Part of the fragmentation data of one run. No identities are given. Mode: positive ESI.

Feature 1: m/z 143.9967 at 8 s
84.9598 = 9999; 97.0078 = 670; 102.9481 = 424; 102.9702 = 1659; 120.0236 = 1821; 120.9650 = 416; 120.9807 = 481; 121.9662 = 879; 122.0191 = 1769

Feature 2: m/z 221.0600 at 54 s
71.0017 = 594; 90.9768 = 1188; 107.8883 = 759; 145.1522 = 687; 155.8863 = 788; 186.0902 = 4809; 221.0589 = 9999

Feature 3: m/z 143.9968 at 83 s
84.9597 = 9999; 97.0076 = 813; 102.9701 = 1766; 120.0235 = 2529; 120.9804 = 523; 122.0192 = 2148

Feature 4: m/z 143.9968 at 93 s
84.9597 = 9999; 97.0077 = 517; 102.9702 = 1813; 120.0235 = 2080; 120.9811 = 586; 122.0191 = 2140

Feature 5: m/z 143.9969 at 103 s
84.9598 = 9999; 97.0076 = 549; 102.9703 = 1672; 120.0236 = 1992; 120.9805 = 592; 122.0192 = 2314

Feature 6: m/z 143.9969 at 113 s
84.9598 = 9999; 97.0078 = 614; 102.9703 = 1870; 120.0236 = 1947; 120.9809 = 710; 122.0191 = 2213

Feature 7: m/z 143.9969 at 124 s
84.9598 = 9999; 97.0076 = 1046; 102.9702 = 1758; 120.0236 = 2422; 120.9809 = 535; 121.9662 = 573; 122.0193 = 2629

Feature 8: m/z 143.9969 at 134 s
84.9599 = 9999; 97.0076 = 1008; 102.9703 = 1496; 120.0235 = 2907; 120.9813 = 500; 121.9668 = 581; 122.0194 = 3188

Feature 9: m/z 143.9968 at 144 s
84.9598 = 9999; 97.0078 = 814; 102.9703 = 1754; 120.0236 = 4360; 120.9805 = 743; 121.9662 = 913; 122.0193 = 3877

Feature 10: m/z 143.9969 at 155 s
84.9598 = 9999; 97.0075 = 886; 102.0131 = 572; 102.9703 = 1822; 120.0237 = 3730; 121.9661 = 1131; 122.0192 = 3891

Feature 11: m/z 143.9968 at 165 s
78.9974 = 476; 84.9598 = 9999; 97.0075 = 1481; 102.9702 = 1988; 120.0235 = 4438; 120.9809 = 603; 121.9661 = 1025; 122.0192 = 4538

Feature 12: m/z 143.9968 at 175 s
84.9598 = 9999; 97.0077 = 1439; 102.0133 = 487; 102.9702 = 1546; 120.0236 = 4841; 120.9808 = 498; 121.9662 = 1339; 122.0191 = 5175

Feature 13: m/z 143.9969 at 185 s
79.0182 = 767; 84.9598 = 9999; 97.0077 = 1881; 102.9703 = 1894; 120.0236 = 4184; 120.9810 = 522; 121.9659 = 1599; 122.0192 = 4160

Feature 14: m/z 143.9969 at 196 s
79.0181 = 1031; 84.9598 = 9999; 88.0232 = 768; 97.0075 = 1394; 102.9701 = 1439; 120.0236 = 3801; 120.9812 = 442; 121.9661 = 1618; 122.0192 = 5302

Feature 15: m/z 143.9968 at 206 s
60.9583 = 630; 79.0184 = 811; 84.9598 = 9999; 88.0236 = 578; 97.0076 = 1583; 102.9703 = 1398; 120.0235 = 3830; 120.9811 = 744; 121.9662 = 2146; 122.0191 = 5214

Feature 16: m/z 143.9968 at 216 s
60.9581 = 846; 79.0181 = 951; 84.9598 = 9999; 88.0231 = 559; 97.0075 = 1550; 102.0129 = 793; 102.9703 = 2138; 120.0235 = 4004; 120.9809 = 662; 121.9663 = 2510; 122.0191 = 6025

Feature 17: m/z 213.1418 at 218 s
72.9375 = 425; 129.0482 = 2180; 129.8596 = 458; 131.9297 = 1075; 145.0427 = 2727; 149.9407 = 3718; 173.0009 = 493; 195.1310 = 1981; 213.1415 = 9999

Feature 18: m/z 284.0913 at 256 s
87.8736 = 365; 93.9477 = 335; 132.0963 = 355; 181.1098 = 330; 228.1026 = 571; 284.0912 = 9999

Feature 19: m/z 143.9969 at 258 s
56.9653 = 751; 60.9581 = 835; 62.9294 = 762; 79.0181 = 3215; 84.9598 = 9999; 88.0232 = 1444; 97.0076 = 1493; 102.9702 = 2009; 103.9555 = 954; 120.0237 = 4145; 120.9811 = 587; 121.9662 = 4448; 122.0192 = 7060

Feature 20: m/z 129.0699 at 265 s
55.9349 = 1300; 70.0653 = 305; 70.9580 = 272; 72.9374 = 341; 79.8751 = 241; 86.0059 = 364; 88.9526 = 1752; 88.9682 = 325; 129.0699 = 9999

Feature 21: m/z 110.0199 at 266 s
77.9990 = 499; 87.0041 = 9999; 96.0097 = 1238

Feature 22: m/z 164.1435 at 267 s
72.9375 = 483; 100.0245 = 1886; 103.0187 = 297; 113.9636 = 1442; 131.9742 = 422; 140.9728 = 410; 147.0907 = 285; 164.1434 = 9999

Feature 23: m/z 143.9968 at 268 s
60.9581 = 1248; 62.9294 = 1103; 70.0129 = 1121; 79.0181 = 4311; 84.9598 = 9999; 88.0231 = 1720; 97.0076 = 1455; 102.9701 = 2387; 103.9555 = 1039; 120.0237 = 2893; 120.9808 = 426; 121.9662 = 8105; 122.0192 = 8632

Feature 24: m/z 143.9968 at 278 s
56.9653 = 489; 60.9580 = 1396; 62.9295 = 1980; 79.0180 = 3730; 84.9598 = 9799; 88.0231 = 2151; 97.0076 = 753; 102.9703 = 1811; 103.9559 = 1157; 120.0235 = 3349; 120.9650 = 759; 121.9660 = 9999; 122.0191 = 7128

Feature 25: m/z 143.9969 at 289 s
60.9583 = 784; 62.9295 = 1752; 79.0181 = 3989; 84.9598 = 7392; 88.0233 = 1564; 97.0081 = 751; 102.9707 = 879; 103.9556 = 1250; 120.0237 = 1987; 120.9652 = 857; 121.9662 = 9999; 122.0192 = 6220

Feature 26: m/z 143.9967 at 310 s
60.9580 = 708; 62.9294 = 1936; 70.0129 = 906; 79.0180 = 3423; 84.9597 = 5117; 88.0232 = 2145; 97.0076 = 502; 102.9702 = 724; 103.9554 = 1192; 120.0235 = 1711; 120.9647 = 755; 121.9661 = 9999; 122.0190 = 3830

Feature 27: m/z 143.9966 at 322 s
56.9652 = 650; 60.9581 = 726; 62.9294 = 1328; 70.0127 = 525; 79.0179 = 2113; 84.9597 = 5302; 88.0232 = 1109; 102.9702 = 813; 103.9554 = 1097; 120.0235 = 1296; 120.9648 = 814; 121.9660 = 9999; 122.0191 = 3784

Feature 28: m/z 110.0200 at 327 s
69.0701 = 429; 72.9374 = 408; 77.9989 = 911; 87.0041 = 9999; 96.0094 = 883

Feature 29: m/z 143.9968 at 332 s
60.9581 = 418; 62.9293 = 1616; 70.0129 = 1019; 79.0180 = 4978; 84.9597 = 5454; 88.0231 = 2566; 97.0078 = 746; 102.9703 = 888; 103.9557 = 1559; 120.0237 = 1371; 120.9649 = 663; 121.9661 = 9999; 122.0193 = 4416

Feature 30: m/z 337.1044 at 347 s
70.9065 = 133; 106.0560 = 142; 134.8666 = 152; 337.1033 = 9999

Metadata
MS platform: Q Exactive
Study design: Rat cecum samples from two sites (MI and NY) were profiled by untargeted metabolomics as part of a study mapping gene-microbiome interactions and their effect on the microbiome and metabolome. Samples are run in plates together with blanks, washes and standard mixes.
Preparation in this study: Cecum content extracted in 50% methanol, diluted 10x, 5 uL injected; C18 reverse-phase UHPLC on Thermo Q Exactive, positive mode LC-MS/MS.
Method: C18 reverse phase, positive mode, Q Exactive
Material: standard mix
Run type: standard
Project: CMI - SEED - Cecum Metabolomics
